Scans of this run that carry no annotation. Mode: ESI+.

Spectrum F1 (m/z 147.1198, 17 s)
No., MZ, Relative
1, 84.0498, 41
2, 84.0865, 100
3, 85.0352, 5
4, 85.0505, 3
5, 85.0919, 5
6, 86.0665, 3
7, 87.0503, 7
8, 110.0158, 2
9, 130.0555, 2

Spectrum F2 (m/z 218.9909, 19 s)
No., MZ, Relative
1, 84.9655, 41
2, 101.0137, 18
3, 119.0241, 28
4, 126.9776, 25
5, 129.0080, 31
6, 135.0039, 17
7, 144.9870, 36
8, 146.9869, 14
9, 147.0190, 35
10, 154.9720, 19
11, 162.9990, 100
12, 163.9993, 19
13, 164.9962, 29
14, 172.9825, 23
15, 182.9678, 13
16, 190.9932, 79
17, 200.9775, 21
18, 218.9881, 53

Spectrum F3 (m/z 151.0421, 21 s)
No., MZ, Relative
1, 68.9887, 25
2, 82.0200, 19
3, 86.9982, 100
4, 87.9996, 10
5, 88.9964, 11
6, 96.9942, 22
7, 100.0298, 21
8, 105.0087, 93
9, 106.0095, 10
10, 107.0062, 10
11, 110.0140, 23
12, 111.0152, 5
13, 118.0398, 14
14, 123.0188, 41
15, 124.0190, 6
16, 128.0239, 46
17, 129.0262, 6
18, 146.0347, 24

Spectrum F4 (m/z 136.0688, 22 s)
No., MZ, Relative
1, 67.0354, 1
2, 82.0460, 1
3, 91.0599, 4
4, 92.0296, 16
5, 93.0505, 2
6, 94.0458, 6
7, 107.0547, 2
8, 109.0568, 3
9, 110.0389, 2
10, 119.0404, 100
11, 120.0435, 6
12, 121.0441, 2
13, 136.0667, 54

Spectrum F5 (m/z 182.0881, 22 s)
No., MZ, Relative
1, 77.0444, 6
2, 91.0600, 100
3, 95.0551, 38
4, 105.0504, 14
5, 107.0537, 19
6, 109.0682, 4
7, 113.0134, 12
8, 118.0709, 7
9, 119.0545, 64
10, 120.0566, 5
11, 123.0489, 48
12, 131.0233, 25
13, 136.0809, 70
14, 147.0495, 7
15, 149.0346, 26
16, 150.0360, 4
17, 154.0402, 4
18, 162.9968, 6

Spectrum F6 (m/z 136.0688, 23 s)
No., MZ, Relative
1, 65.0203, 1
2, 82.0455, 1
3, 91.0605, 4
4, 92.0301, 20
5, 93.0502, 6
6, 94.0450, 6
7, 107.0533, 2
8, 109.0554, 6
9, 110.0404, 3
10, 119.0400, 100
11, 120.0423, 6
12, 121.0435, 2
13, 136.0661, 53

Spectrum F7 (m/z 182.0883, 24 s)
No., MZ, Relative
1, 77.0454, 5
2, 91.0597, 100
3, 92.0634, 7
4, 95.0546, 42
5, 105.0499, 15
6, 107.0544, 14
7, 109.0696, 8
8, 113.0136, 10
9, 118.0696, 9
10, 119.0539, 62
11, 120.0585, 4
12, 123.0490, 52
13, 131.0234, 23
14, 136.0804, 82
15, 137.0829, 5
16, 147.0474, 8
17, 149.0342, 19
18, 150.0349, 4

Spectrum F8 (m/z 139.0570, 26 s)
No., MZ, Relative
1, 66.0404, 3
2, 68.0427, 2
3, 81.0498, 6
4, 82.0500, 2
5, 86.9966, 2
6, 92.0309, 4
7, 93.0504, 100
8, 94.0524, 9
9, 95.0656, 22
10, 97.0441, 5
11, 110.0401, 11
12, 119.0407, 18
13, 120.0411, 15
14, 121.0438, 49
15, 122.0463, 4
16, 136.0655, 3
17, 137.0508, 15
18, 139.0544, 12

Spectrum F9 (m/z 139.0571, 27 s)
No., MZ, Relative
1, 66.0417, 6
2, 68.0562, 2
3, 81.0503, 5
4, 82.0469, 4
5, 92.0302, 4
6, 93.0501, 100
7, 94.0534, 8
8, 95.0660, 12
9, 96.0697, 2
10, 97.0447, 4
11, 110.0406, 11
12, 119.0391, 11
13, 120.0417, 7
14, 121.0437, 62
15, 122.0463, 6
16, 136.0646, 2
17, 137.0508, 18
18, 139.0546, 10

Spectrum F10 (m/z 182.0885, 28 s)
No., MZ, Relative
1, 77.0446, 5
2, 91.0596, 100
3, 92.0631, 7
4, 95.0546, 41
5, 103.0601, 5
6, 105.0502, 15
7, 107.0542, 18
8, 109.0704, 5
9, 113.0136, 4
10, 117.0630, 3
11, 118.0700, 7
12, 119.0541, 60
13, 120.0576, 4
14, 123.0492, 47
15, 131.0243, 11
16, 136.0807, 69
17, 147.0495, 7
18, 149.0347, 10

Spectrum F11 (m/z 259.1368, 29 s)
No., MZ, Relative
1, 84.0862, 100
2, 86.1019, 33
3, 113.0136, 22
4, 126.0446, 14
5, 131.0234, 67
6, 132.1065, 19
7, 144.0555, 14
8, 149.0340, 57
9, 159.0175, 25
10, 168.1074, 16
11, 170.0859, 17
12, 177.0293, 24
13, 195.1175, 38
14, 203.0424, 17
15, 213.0283, 26
16, 213.1280, 47
17, 231.0382, 40
18, 254.0571, 15

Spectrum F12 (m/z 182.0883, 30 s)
No., MZ, Relative
1, 77.0431, 4
2, 91.0599, 100
3, 92.0628, 6
4, 95.0545, 42
5, 103.0601, 4
6, 105.0496, 12
7, 107.0548, 18
8, 109.0692, 5
9, 113.0134, 4
10, 118.0698, 7
11, 119.0544, 56
12, 120.0579, 4
13, 123.0489, 48
14, 131.0235, 10
15, 136.0807, 67
16, 137.0847, 4
17, 147.0481, 7
18, 149.0332, 9

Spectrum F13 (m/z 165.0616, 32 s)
No., MZ, Relative
1, 77.0451, 15
2, 84.0853, 10
3, 84.9650, 40
4, 91.0596, 41
5, 94.0489, 8
6, 95.0546, 100
7, 96.0588, 13
8, 100.0304, 7
9, 105.0492, 53
10, 110.0409, 8
11, 119.0224, 8
12, 119.0538, 31
13, 120.0606, 8
14, 123.0481, 27
15, 124.0543, 30
16, 138.9966, 8
17, 149.0490, 62
18, 154.9887, 7

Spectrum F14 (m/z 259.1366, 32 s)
No., MZ, Relative
1, 84.0518, 10
2, 84.0866, 100
3, 86.1028, 28
4, 130.0540, 17
5, 131.0240, 42
6, 132.1050, 11
7, 142.0531, 13
8, 144.0546, 10
9, 149.0346, 44
10, 159.0183, 16
11, 162.0680, 13
12, 168.1068, 12
13, 170.0845, 12
14, 177.0284, 15
15, 195.1169, 45
16, 213.0291, 19
17, 213.1268, 39
18, 231.0392, 32

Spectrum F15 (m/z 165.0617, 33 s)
No., MZ, Relative
1, 77.0448, 17
2, 84.0864, 7
3, 84.9654, 25
4, 91.0591, 28
5, 94.0475, 7
6, 95.0548, 100
7, 103.0577, 9
8, 105.0499, 56
9, 106.0539, 6
10, 119.0539, 23
11, 120.0625, 9
12, 120.9865, 8
13, 123.0486, 44
14, 124.0545, 22
15, 138.9962, 8
16, 149.0502, 33
17, 153.0441, 8
18, 157.0071, 6

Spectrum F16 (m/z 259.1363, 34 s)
No., MZ, Relative
1, 84.0866, 100
2, 86.1017, 28
3, 113.0132, 10
4, 114.0598, 10
5, 122.1016, 12
6, 130.0546, 15
7, 131.0235, 30
8, 132.1076, 13
9, 142.0541, 13
10, 149.0338, 28
11, 162.0664, 15
12, 168.1068, 10
13, 170.0840, 16
14, 195.1164, 42
15, 213.0265, 12
16, 213.1262, 32
17, 231.0384, 21
18, 254.0588, 12

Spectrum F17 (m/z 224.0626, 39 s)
No., MZ, Relative
1, 84.0865, 1
2, 89.0437, 1
3, 106.0700, 5
4, 107.0550, 3
5, 116.0545, 13
6, 117.0614, 2
7, 133.0557, 1
8, 134.0654, 22
9, 135.0676, 1
10, 136.0450, 1
11, 144.0500, 17
12, 145.0544, 2
13, 162.0595, 100
14, 163.0632, 7
15, 164.0392, 10

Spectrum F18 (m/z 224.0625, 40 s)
No., MZ, Relative
1, 79.0607, 1
2, 84.0862, 2
3, 89.0441, 1
4, 106.0698, 4
5, 107.0547, 2
6, 116.0544, 9
7, 117.0606, 1
8, 134.0647, 20
9, 136.0436, 2
10, 144.0495, 19
11, 145.0514, 2
12, 162.0595, 100
13, 163.0629, 6
14, 164.0393, 6
15, 172.0523, 1

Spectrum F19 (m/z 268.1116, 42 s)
No., MZ, Relative
1, 84.0867, 4
2, 110.0763, 9
3, 116.0745, 2
4, 119.0352, 2
5, 122.0703, 2
6, 136.0665, 100
7, 137.0510, 2
8, 137.0675, 5
9, 137.1115, 7
10, 150.0583, 4
11, 152.0611, 15
12, 166.1027, 2
13, 198.0193, 7
14, 205.1747, 2
15, 221.1679, 14
16, 222.1698, 4
17, 244.0219, 3
18, 266.1880, 9

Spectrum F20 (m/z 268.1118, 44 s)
No., MZ, Relative
1, 84.0870, 8
2, 110.0759, 10
3, 119.0410, 2
4, 130.0928, 2
5, 136.0663, 100
6, 137.0670, 4
7, 137.1115, 9
8, 140.0737, 2
9, 150.0599, 4
10, 152.0617, 15
11, 162.0615, 4
12, 198.0189, 7
13, 216.0289, 2
14, 221.1703, 15
15, 222.1736, 3
16, 238.0491, 3
17, 244.0236, 5
18, 266.1888, 6

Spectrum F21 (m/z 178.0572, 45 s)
No., MZ, Relative
1, 70.0716, 6
2, 81.0403, 11
3, 84.0876, 9
4, 91.0234, 7
5, 98.0655, 4
6, 104.0549, 12
7, 105.0509, 5
8, 106.0321, 12
9, 108.0484, 6
10, 113.0759, 3
11, 116.0534, 4
12, 122.0650, 4
13, 132.0496, 17
14, 133.0573, 5
15, 150.0593, 100
16, 160.0484, 4
17, 162.0598, 10

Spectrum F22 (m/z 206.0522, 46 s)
No., MZ, Relative
1, 84.0868, 19
2, 84.9650, 9
3, 89.0453, 19
4, 91.0605, 6
5, 106.0709, 14
6, 107.0561, 10
7, 110.0774, 6
8, 116.0554, 41
9, 117.0610, 8
10, 120.0860, 7
11, 130.0924, 7
12, 132.0510, 7
13, 134.0645, 38
14, 144.0494, 44
15, 162.0597, 100
16, 164.9748, 7
17, 173.0008, 7
18, 182.9864, 12

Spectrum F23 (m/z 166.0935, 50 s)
No., MZ, Relative
1, 77.0443, 4
2, 79.0604, 5
3, 91.0599, 8
4, 93.0754, 7
5, 95.0549, 4
6, 103.0595, 74
7, 104.0629, 5
8, 105.0502, 12
9, 107.0543, 2
10, 118.0701, 2
11, 119.0783, 2
12, 120.0858, 100
13, 121.0889, 6

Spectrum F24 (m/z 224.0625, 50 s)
No., MZ, Relative
1, 89.0439, 2
2, 106.0701, 4
3, 107.0548, 2
4, 116.0543, 12
5, 117.0602, 1
6, 133.0557, 1
7, 134.0650, 21
8, 135.0689, 1
9, 136.0438, 1
10, 144.0495, 18
11, 145.0518, 1
12, 162.0596, 100
13, 163.0630, 6
14, 164.0394, 8

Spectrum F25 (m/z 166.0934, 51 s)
No., MZ, Relative
1, 77.0447, 4
2, 79.0603, 5
3, 91.0598, 7
4, 93.0756, 7
5, 95.0545, 4
6, 102.0516, 1
7, 103.0596, 74
8, 104.0627, 5
9, 105.0501, 12
10, 107.0541, 2
11, 118.0706, 2
12, 119.0777, 2
13, 120.0859, 100
14, 121.0893, 7

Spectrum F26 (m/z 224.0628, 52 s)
No., MZ, Relative
1, 89.0445, 1
2, 106.0700, 3
3, 107.0547, 2
4, 116.0545, 13
5, 117.0605, 1
6, 133.0568, 1
7, 134.0650, 23
8, 135.0677, 1
9, 136.0427, 2
10, 144.0498, 18
11, 145.0539, 1
12, 162.0597, 100
13, 163.0628, 6
14, 164.0388, 7

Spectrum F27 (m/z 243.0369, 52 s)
No., MZ, Relative
1, 120.0863, 5
2, 134.0648, 24
3, 144.0497, 11
4, 150.0596, 7
5, 151.0636, 11
6, 162.0594, 100
7, 163.0618, 12
8, 172.0106, 8
9, 185.0467, 6
10, 188.0400, 5
11, 190.0220, 12
12, 199.0438, 5
13, 207.0249, 6
14, 208.0334, 21
15, 218.0154, 5
16, 226.0431, 17
17, 236.0278, 8
18, 238.0113, 6

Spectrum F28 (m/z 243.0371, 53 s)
No., MZ, Relative
1, 116.0538, 9
2, 120.0852, 4
3, 133.0565, 4
4, 134.0649, 21
5, 135.0702, 4
6, 144.0502, 8
7, 151.0625, 8
8, 162.0596, 100
9, 163.0630, 9
10, 172.0132, 9
11, 185.0445, 5
12, 190.0208, 12
13, 199.0452, 4
14, 208.0325, 21
15, 218.0158, 5
16, 226.0426, 14
17, 236.0270, 12
18, 238.0049, 6

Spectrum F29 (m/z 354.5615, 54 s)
No., MZ, Relative
1, 110.0747, 4
2, 120.0854, 10
3, 132.1065, 5
4, 134.0649, 8
5, 162.0593, 100
6, 163.0637, 9
7, 185.0463, 6
8, 199.0431, 27
9, 208.0479, 56
10, 219.9934, 10
11, 221.0393, 6
12, 226.0391, 5
13, 236.0293, 6
14, 238.0042, 16
15, 243.0326, 5
16, 254.0368, 13
17, 256.0158, 11
18, 280.0150, 4

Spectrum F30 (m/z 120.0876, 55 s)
No., MZ, Relative
1, 77.0450, 29
2, 78.0498, 3
3, 91.0607, 38
4, 92.0621, 3
5, 93.0649, 5
6, 95.0547, 31
7, 102.0518, 10
8, 103.0595, 100
9, 104.0605, 10
10, 105.0501, 77
11, 106.0538, 8
12, 118.0691, 9
13, 120.0853, 16

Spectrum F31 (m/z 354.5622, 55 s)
No., MZ, Relative
1, 110.0766, 7
2, 120.0864, 12
3, 132.1061, 8
4, 134.0650, 11
5, 162.0596, 100
6, 163.0628, 14
7, 166.0906, 7
8, 185.0450, 9
9, 190.0223, 6
10, 199.0429, 30
11, 208.0478, 60
12, 219.9952, 16
13, 226.0443, 6
14, 230.0421, 7
15, 236.0281, 7
16, 238.0063, 20
17, 254.0349, 13
18, 256.0146, 10

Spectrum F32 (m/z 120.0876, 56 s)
No., MZ, Relative
1, 77.0453, 34
2, 78.0481, 3
3, 91.0598, 45
4, 92.0638, 3
5, 93.0763, 5
6, 95.0540, 27
7, 96.0600, 3
8, 102.0527, 7
9, 103.0593, 100
10, 104.0630, 9
11, 105.0499, 87
12, 118.0698, 11
13, 120.0865, 17

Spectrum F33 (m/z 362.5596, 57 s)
No., MZ, Relative
1, 120.0865, 16
2, 134.0632, 12
3, 150.0602, 15
4, 162.0597, 100
5, 178.0548, 16
6, 199.0465, 21
7, 207.9755, 11
8, 208.0486, 28
9, 218.0155, 9
10, 219.9765, 9
11, 219.9946, 15
12, 235.9683, 13
13, 236.0228, 12
14, 238.0051, 15
15, 249.9834, 10
16, 253.9753, 10
17, 254.0380, 23
18, 256.0143, 13

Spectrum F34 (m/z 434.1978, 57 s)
No., MZ, Relative
1, 120.0859, 34
2, 127.0935, 34
3, 129.1063, 18
4, 147.1178, 18
5, 162.0602, 33
6, 166.0898, 25
7, 169.1017, 100
8, 183.1160, 19
9, 201.0717, 75
10, 235.0599, 23
11, 240.1759, 32
12, 257.2032, 34
13, 272.1507, 24
14, 304.1161, 20
15, 306.1361, 28
16, 323.1573, 32
17, 392.1804, 43
18, 416.1792, 30

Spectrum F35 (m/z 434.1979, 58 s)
No., MZ, Relative
1, 72.0877, 14
2, 120.0845, 20
3, 127.0903, 21
4, 147.1172, 21
5, 151.0896, 15
6, 159.0641, 22
7, 162.0584, 25
8, 166.0905, 13
9, 169.1010, 100
10, 183.1148, 19
11, 198.1617, 14
12, 201.0737, 75
13, 257.1978, 18
14, 272.1478, 18
15, 306.1311, 36
16, 323.1582, 38
17, 392.1827, 41
18, 416.1809, 19

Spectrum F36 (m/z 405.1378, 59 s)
No., MZ, Relative
1, 103.0595, 5
2, 107.0524, 1
3, 120.0855, 100
4, 121.0895, 10
5, 122.0932, 1
6, 131.0532, 6
7, 147.1167, 1
8, 149.0639, 5
9, 150.0605, 6
10, 162.0609, 3
11, 166.0908, 67
12, 167.0933, 9
13, 178.0541, 5

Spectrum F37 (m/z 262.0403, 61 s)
No., MZ, Relative
1, 84.0491, 15
2, 84.0861, 18
3, 86.1020, 6
4, 100.0828, 12
5, 103.0602, 10
6, 107.0548, 5
7, 116.0746, 5
8, 120.0858, 100
9, 129.1081, 10
10, 147.1181, 5
11, 149.0623, 8
12, 162.0574, 7
13, 166.0900, 32
14, 184.1073, 6
15, 200.0348, 5
16, 254.0404, 8

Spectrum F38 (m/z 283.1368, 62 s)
No., MZ, Relative
1, 118.0701, 19
2, 119.0521, 9
3, 120.0858, 100
4, 123.0488, 10
5, 123.0937, 17
6, 129.1055, 9
7, 130.0926, 9
8, 132.0862, 19
9, 136.0817, 47
10, 144.0850, 12
11, 145.0332, 14
12, 146.0648, 89
13, 159.0954, 15
14, 165.0589, 27
15, 170.0659, 11
16, 178.1020, 11
17, 182.0854, 15
18, 188.0749, 73

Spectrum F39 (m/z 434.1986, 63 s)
No., MZ, Relative
1, 112.0449, 12
2, 120.0856, 19
3, 127.0915, 40
4, 159.0641, 13
5, 166.0911, 18
6, 169.1014, 100
7, 201.0734, 80
8, 235.0603, 14
9, 240.1738, 25
10, 257.1999, 24
11, 272.1472, 16
12, 289.1714, 14
13, 306.1322, 14
14, 323.1589, 35
15, 374.1685, 15
16, 392.1802, 43
17, 416.1802, 23
18, 417.1696, 15

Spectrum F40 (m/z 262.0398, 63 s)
No., MZ, Relative
1, 84.0864, 14
2, 100.0815, 9
3, 103.0594, 5
4, 110.0760, 6
5, 116.0757, 7
6, 120.0854, 100
7, 121.0911, 5
8, 130.0904, 5
9, 166.0924, 24

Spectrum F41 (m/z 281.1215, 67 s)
No., MZ, Relative
1, 103.0569, 6
2, 110.0775, 5
3, 116.0778, 5
4, 118.0710, 6
5, 120.0853, 100
6, 123.0479, 6
7, 123.0966, 8
8, 129.1088, 5
9, 130.0898, 5
10, 132.0494, 6
11, 136.0818, 8
12, 146.0632, 7
13, 151.1262, 19
14, 158.0655, 5
15, 162.0570, 6
16, 188.0758, 7
17, 219.1895, 6
18, 235.1826, 32

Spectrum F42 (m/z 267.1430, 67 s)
No., MZ, Relative
1, 84.0876, 6
2, 100.0803, 8
3, 103.0587, 12
4, 107.0539, 4
5, 120.0483, 6
6, 120.0855, 100
7, 121.0885, 6
8, 123.0478, 10
9, 134.0645, 3
10, 137.1118, 3
11, 152.0622, 9
12, 166.0923, 19
13, 175.1254, 4
14, 198.0187, 3
15, 267.1416, 3

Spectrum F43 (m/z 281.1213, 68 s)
No., MZ, Relative
1, 84.0865, 10
2, 103.0617, 10
3, 104.0618, 6
4, 120.0857, 100
5, 121.0878, 12
6, 123.0479, 5
7, 124.0811, 5
8, 130.0912, 7
9, 136.0830, 11
10, 146.0649, 16
11, 150.1177, 6
12, 151.1261, 15
13, 165.0600, 7
14, 170.0640, 7
15, 178.0919, 6
16, 188.0741, 8
17, 219.1903, 9
18, 235.1821, 19

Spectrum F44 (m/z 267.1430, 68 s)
No., MZ, Relative
1, 84.0868, 17
2, 85.0543, 4
3, 103.0590, 11
4, 110.0765, 4
5, 116.0755, 4
6, 120.0529, 9
7, 120.0860, 100
8, 121.0905, 5
9, 123.0491, 25
10, 129.1072, 6
11, 130.0960, 4
12, 150.0815, 4
13, 152.0569, 5
14, 166.0928, 5

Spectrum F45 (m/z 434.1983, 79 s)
No., MZ, Relative
1, 112.1175, 13
2, 127.0908, 36
3, 159.0629, 22
4, 169.1012, 100
5, 183.1176, 11
6, 201.0728, 73
7, 235.0611, 13
8, 240.1717, 20
9, 257.2000, 20
10, 266.1022, 12
11, 272.1474, 23
12, 289.1716, 15
13, 304.1178, 11
14, 306.1325, 23
15, 323.1603, 39
16, 374.1698, 15
17, 392.1803, 43
18, 416.1813, 22

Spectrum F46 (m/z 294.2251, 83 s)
No., MZ, Relative
1, 72.0869, 16
2, 84.0503, 11
3, 84.0875, 14
4, 103.0585, 15
5, 107.0541, 18
6, 120.0633, 8
7, 120.0854, 100
8, 121.0897, 15
9, 129.1067, 9
10, 130.0556, 7
11, 149.0718, 10
12, 204.0018, 26
13, 206.1214, 55
14, 207.1263, 9
15, 222.0108, 51
16, 223.0121, 6
17, 240.0216, 21
18, 277.1942, 13

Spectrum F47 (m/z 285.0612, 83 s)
No., MZ, Relative
1, 118.0699, 12
2, 122.0662, 6
3, 129.1080, 8
4, 130.0698, 23
5, 130.0930, 14
6, 132.0860, 22
7, 144.0865, 37
8, 146.0280, 5
9, 146.0652, 100
10, 147.0690, 15
11, 147.1192, 6
12, 159.0960, 19
13, 160.0772, 8
14, 170.0634, 11
15, 176.0768, 6
16, 188.0757, 90
17, 189.0801, 6
18, 222.0129, 6

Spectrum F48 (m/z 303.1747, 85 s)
No., MZ, Relative
1, 84.0862, 6
2, 86.1007, 18
3, 107.0655, 9
4, 108.0704, 7
5, 127.0550, 6
6, 147.1197, 10
7, 155.1235, 9
8, 166.0902, 7
9, 169.0695, 6
10, 185.0869, 27
11, 186.0944, 100
12, 187.0974, 7
13, 188.0770, 8
14, 204.0363, 7
15, 215.1415, 7
16, 219.0503, 6
17, 221.0634, 48
18, 223.0608, 18

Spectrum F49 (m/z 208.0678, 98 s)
No., MZ, Relative
1, 84.0874, 1
2, 86.0997, 1
3, 91.0599, 5
4, 103.0610, 3
5, 105.0509, 1
6, 116.0539, 2
7, 117.0620, 3
8, 118.0701, 10
9, 128.0542, 43
10, 129.0536, 4
11, 144.0501, 5
12, 146.0647, 100
13, 147.0671, 5
14, 148.0448, 14
15, 162.0591, 11
16, 174.9897, 1
17, 182.0718, 1

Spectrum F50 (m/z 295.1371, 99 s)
No., MZ, Relative
1, 86.1015, 3
2, 102.0591, 2
3, 103.0593, 12
4, 107.0541, 3
5, 119.0553, 2
6, 120.0852, 100
7, 121.0876, 8
8, 123.0828, 3
9, 129.1075, 6
10, 130.0583, 4
11, 130.0894, 3
12, 147.1219, 3
13, 148.0659, 2
14, 158.0966, 4
15, 205.0045, 2
16, 206.1199, 12
17, 222.0119, 3
18, 240.0209, 3

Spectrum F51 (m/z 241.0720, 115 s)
No., MZ, Relative
1, 72.0874, 4
2, 84.0858, 7
3, 115.0593, 18
4, 120.0868, 8
5, 130.0701, 5
6, 142.0691, 17
7, 143.0759, 7
8, 144.0847, 100
9, 145.0875, 6
10, 161.0177, 5
11, 161.1125, 5
12, 224.0377, 4

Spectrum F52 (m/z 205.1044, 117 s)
No., MZ, Relative
1, 91.0615, 9
2, 115.0589, 16
3, 116.0615, 5
4, 117.0632, 13
5, 118.0701, 94
6, 119.0727, 6
7, 130.0692, 20
8, 132.0851, 30
9, 142.0697, 21
10, 143.0771, 51
11, 144.0849, 46
12, 146.0646, 100
13, 147.0669, 4
14, 155.0644, 8
15, 159.0961, 18
16, 162.0593, 6
17, 170.0650, 16
18, 188.0736, 16

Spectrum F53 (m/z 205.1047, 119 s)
No., MZ, Relative
1, 91.0594, 7
2, 115.0597, 18
3, 117.0635, 15
4, 118.0701, 100
5, 119.0733, 6
6, 130.0704, 19
7, 132.0860, 31
8, 142.0698, 20
9, 143.0777, 47
10, 144.0851, 46
11, 145.0888, 4
12, 146.0648, 99
13, 147.0680, 8
14, 155.0646, 6
15, 159.0967, 20
16, 162.0610, 3
17, 170.0638, 19
18, 188.0755, 16

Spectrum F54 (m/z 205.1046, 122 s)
No., MZ, Relative
1, 91.0599, 6
2, 115.0589, 19
3, 117.0638, 12
4, 118.0699, 100
5, 119.0732, 8
6, 130.0697, 20
7, 131.0753, 3
8, 132.0857, 33
9, 142.0695, 26
10, 143.0775, 49
11, 144.0848, 48
12, 146.0648, 99
13, 147.0679, 6
14, 155.0647, 6
15, 159.0963, 17
16, 160.0802, 3
17, 170.0645, 21
18, 188.0750, 16

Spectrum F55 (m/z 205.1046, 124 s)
No., MZ, Relative
1, 91.0597, 8
2, 115.0592, 22
3, 117.0633, 15
4, 118.0699, 100
5, 119.0736, 5
6, 130.0697, 18
7, 132.0852, 33
8, 142.0698, 28
9, 143.0776, 51
10, 144.0852, 51
11, 145.0881, 4
12, 146.0647, 100
13, 147.0675, 8
14, 155.0652, 6
15, 159.0965, 19
16, 160.0803, 5
17, 170.0647, 18
18, 188.0751, 19

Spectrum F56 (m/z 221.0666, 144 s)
No., MZ, Relative
1, 86.1026, 5
2, 107.0640, 9
3, 108.0472, 4
4, 108.0727, 49
5, 159.0855, 6
6, 185.0865, 66
7, 186.0949, 100
8, 187.0946, 7

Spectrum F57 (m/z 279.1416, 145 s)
No., MZ, Relative
1, 70.0723, 10
2, 84.0868, 3
3, 86.1031, 4
4, 91.0602, 13
5, 100.0817, 11
6, 107.0551, 2
7, 110.0767, 3
8, 114.0605, 3
9, 116.0750, 21
10, 118.0686, 5
11, 118.0916, 11
12, 119.0550, 23
13, 120.0860, 9
14, 123.0827, 8
15, 136.0805, 100
16, 137.0839, 6
17, 146.0661, 3
18, 147.1151, 2

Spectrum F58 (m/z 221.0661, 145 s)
No., MZ, Relative
1, 80.0570, 4
2, 86.1028, 4
3, 107.0644, 18
4, 108.0732, 56
5, 109.0763, 3
6, 130.0707, 4
7, 158.0746, 4
8, 159.0851, 4
9, 160.0921, 4
10, 169.0681, 11
11, 170.0726, 4
12, 185.0857, 67
13, 186.0943, 100
14, 187.0997, 5
15, 221.0628, 15

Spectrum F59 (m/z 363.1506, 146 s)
No., MZ, Relative
1, 84.0872, 7
2, 86.0413, 9
3, 110.0761, 5
4, 113.0757, 6
5, 124.0803, 4
6, 129.1069, 8
7, 130.0915, 7
8, 136.0803, 7
9, 149.0280, 5
10, 154.0551, 6
11, 160.1027, 6
12, 167.0760, 4
13, 232.1102, 7
14, 260.1083, 33
15, 278.1182, 34
16, 279.1185, 5
17, 304.0974, 100
18, 305.1002, 11

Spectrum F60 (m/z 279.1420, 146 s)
No., MZ, Relative
1, 70.0728, 6
2, 84.0875, 3
3, 91.0598, 15
4, 100.0808, 5
5, 109.0701, 3
6, 116.0755, 31
7, 118.0919, 4
8, 119.0540, 21
9, 120.0859, 9
10, 123.0837, 4
11, 129.1047, 3
12, 130.0928, 3
13, 136.0801, 100
14, 137.0839, 10
15, 146.0653, 3
16, 147.0469, 3
17, 156.0831, 3
18, 166.0913, 3

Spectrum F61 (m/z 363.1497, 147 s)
No., MZ, Relative
1, 86.0415, 12
2, 86.1030, 6
3, 130.0556, 5
4, 136.0447, 5
5, 136.0812, 5
6, 142.0961, 5
7, 147.1188, 8
8, 156.0841, 8
9, 167.0761, 9
10, 176.0771, 5
11, 206.1063, 11
12, 233.0936, 6
13, 260.1068, 33
14, 278.1172, 33
15, 279.1182, 5
16, 299.1633, 5
17, 304.0968, 100
18, 305.1000, 12

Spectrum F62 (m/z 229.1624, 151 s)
No., MZ, Relative
1, 69.0766, 11
2, 70.0717, 31
3, 72.0880, 6
4, 84.0874, 9
5, 86.1020, 90
6, 87.1053, 4
7, 110.0763, 6
8, 116.0762, 100
9, 118.9475, 4
10, 130.1018, 6
11, 143.1197, 4
12, 147.1207, 4
13, 158.0958, 5
14, 168.0829, 4
15, 175.1229, 11

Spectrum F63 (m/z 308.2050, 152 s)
No., MZ, Relative
1, 84.0493, 6
2, 84.0863, 9
3, 86.1030, 4
4, 120.0855, 8
5, 129.1079, 6
6, 137.1122, 52
7, 147.1142, 4
8, 151.0437, 4
9, 165.1193, 5
10, 220.1847, 7
11, 221.1693, 21
12, 222.2002, 4
13, 262.1953, 9
14, 264.1771, 4
15, 264.2121, 45
16, 265.2104, 6
17, 266.1914, 20
18, 308.2004, 100

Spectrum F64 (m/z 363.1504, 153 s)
No., MZ, Relative
1, 86.0403, 13
2, 110.0760, 6
3, 111.0600, 8
4, 113.0765, 3
5, 150.0588, 5
6, 167.1094, 4
7, 176.0758, 4
8, 205.1010, 4
9, 231.0790, 3
10, 232.1131, 7
11, 260.1074, 37
12, 261.1093, 5
13, 276.1013, 3
14, 278.1174, 41
15, 279.1213, 3
16, 304.0959, 100
17, 305.1002, 14
18, 306.1003, 3

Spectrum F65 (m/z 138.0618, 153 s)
No., MZ, Relative
1, 78.0399, 44
2, 79.0473, 26
3, 80.0501, 3
4, 94.0346, 2
5, 96.0493, 28
6, 97.0517, 5
7, 108.0497, 12
8, 109.0581, 4
9, 124.0443, 15
10, 136.0470, 3
11, 138.0600, 100

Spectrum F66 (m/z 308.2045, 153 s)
No., MZ, Relative
1, 84.0864, 8
2, 86.1018, 5
3, 100.0799, 6
4, 120.0854, 9
5, 130.0904, 6
6, 137.1124, 54
7, 138.1168, 5
8, 147.1164, 4
9, 165.1179, 5
10, 166.0900, 6
11, 220.1826, 7
12, 221.1678, 25
13, 222.2009, 5
14, 262.1950, 11
15, 264.2109, 38
16, 265.2164, 6
17, 266.1905, 28
18, 308.2003, 100

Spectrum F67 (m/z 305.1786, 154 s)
No., MZ, Relative
1, 72.0876, 7
2, 82.0703, 8
3, 84.0859, 12
4, 86.1019, 11
5, 100.0811, 100
6, 102.0963, 6
7, 110.0758, 10
8, 130.0914, 11
9, 132.1063, 9
10, 137.1124, 55
11, 146.0861, 31
12, 158.1212, 6
13, 215.1434, 5
14, 221.1664, 16
15, 259.1699, 10
16, 262.1926, 8
17, 264.2098, 28
18, 266.1897, 18

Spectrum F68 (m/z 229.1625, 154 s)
No., MZ, Relative
1, 69.0758, 4
2, 70.0714, 27
3, 71.0737, 2
4, 84.0874, 5
5, 86.1022, 78
6, 87.1063, 5
7, 110.0758, 4
8, 110.1026, 2
9, 116.0752, 100
10, 117.0792, 4
11, 130.1038, 2
12, 158.0957, 3
13, 175.1237, 6
14, 182.1210, 2
15, 185.1091, 2
16, 185.1681, 2

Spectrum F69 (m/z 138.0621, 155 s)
No., MZ, Relative
1, 67.0481, 1
2, 78.0400, 38
3, 79.0475, 23
4, 80.0536, 3
5, 95.0421, 3
6, 96.0499, 24
7, 97.0533, 1
8, 106.0324, 2
9, 108.0496, 11
10, 109.0554, 2
11, 110.0644, 3
12, 111.0372, 3
13, 124.0436, 11
14, 136.0436, 2
15, 138.0594, 100

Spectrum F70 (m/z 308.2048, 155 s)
No., MZ, Relative
1, 84.0865, 8
2, 86.1024, 7
3, 110.0766, 6
4, 120.0860, 7
5, 137.1118, 68
6, 138.1152, 5
7, 165.1151, 6
8, 205.1740, 4
9, 220.1846, 7
10, 221.1682, 30
11, 222.2011, 5
12, 246.2027, 4
13, 262.1964, 10
14, 264.2099, 43
15, 265.2143, 8
16, 266.1891, 23
17, 279.1491, 6
18, 308.2007, 100

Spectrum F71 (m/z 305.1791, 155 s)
No., MZ, Relative
1, 84.0870, 14
2, 86.1017, 8
3, 100.0810, 100
4, 101.0826, 7
5, 102.0963, 8
6, 110.0751, 10
7, 129.1069, 8
8, 132.1065, 11
9, 136.0793, 11
10, 137.1122, 53
11, 145.1021, 12
12, 146.0862, 34
13, 220.1834, 9
14, 221.1663, 22
15, 259.1677, 11
16, 262.1957, 11
17, 264.2096, 40
18, 266.1916, 13

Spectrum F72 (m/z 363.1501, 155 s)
No., MZ, Relative
1, 84.0489, 14
2, 84.0868, 19
3, 86.1024, 19
4, 110.0763, 24
5, 119.0864, 12
6, 126.0606, 12
7, 129.1064, 14
8, 130.0928, 15
9, 140.0756, 39
10, 141.0701, 12
11, 150.0614, 11
12, 156.0815, 12
13, 173.1327, 17
14, 260.1053, 34
15, 276.1020, 14
16, 278.1176, 40
17, 304.0959, 100
18, 305.1006, 15

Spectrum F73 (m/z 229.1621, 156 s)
No., MZ, Relative
1, 69.0770, 10
2, 70.0716, 26
3, 72.0881, 2
4, 74.0665, 1
5, 84.0857, 4
6, 86.1023, 66
7, 87.1049, 2
8, 98.0662, 2
9, 110.0754, 3
10, 116.0759, 100
11, 117.0792, 5
12, 120.0843, 1
13, 129.1054, 2
14, 147.1168, 2
15, 158.0967, 1
16, 175.1222, 1
17, 182.1225, 2
18, 225.1051, 1

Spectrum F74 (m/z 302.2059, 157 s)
No., MZ, Relative
1, 72.0874, 9
2, 74.0656, 10
3, 81.0761, 12
4, 84.0862, 23
5, 85.0341, 12
6, 86.1019, 35
7, 100.0814, 100
8, 102.0967, 56
9, 110.0741, 13
10, 116.0759, 11
11, 123.1215, 21
12, 125.0663, 10
13, 129.1078, 13
14, 130.0924, 8
15, 132.1054, 18
16, 136.0797, 10
17, 145.1028, 23
18, 146.0872, 25

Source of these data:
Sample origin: Mus musculus
Mass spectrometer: impact
Preparation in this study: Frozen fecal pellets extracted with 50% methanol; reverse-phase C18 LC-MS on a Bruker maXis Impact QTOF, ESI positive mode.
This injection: material: feces; latitude and longitude as deposited: 32.84 N, 117.26 W; health: Chagas disease (infected); infection phase: post; extract: 50% methanol; method: LC-MS C18 positive ESI, maXis Impact; time: day 35 post-infection; treatment: Trypanosoma cruzi infection (CL+Luc)
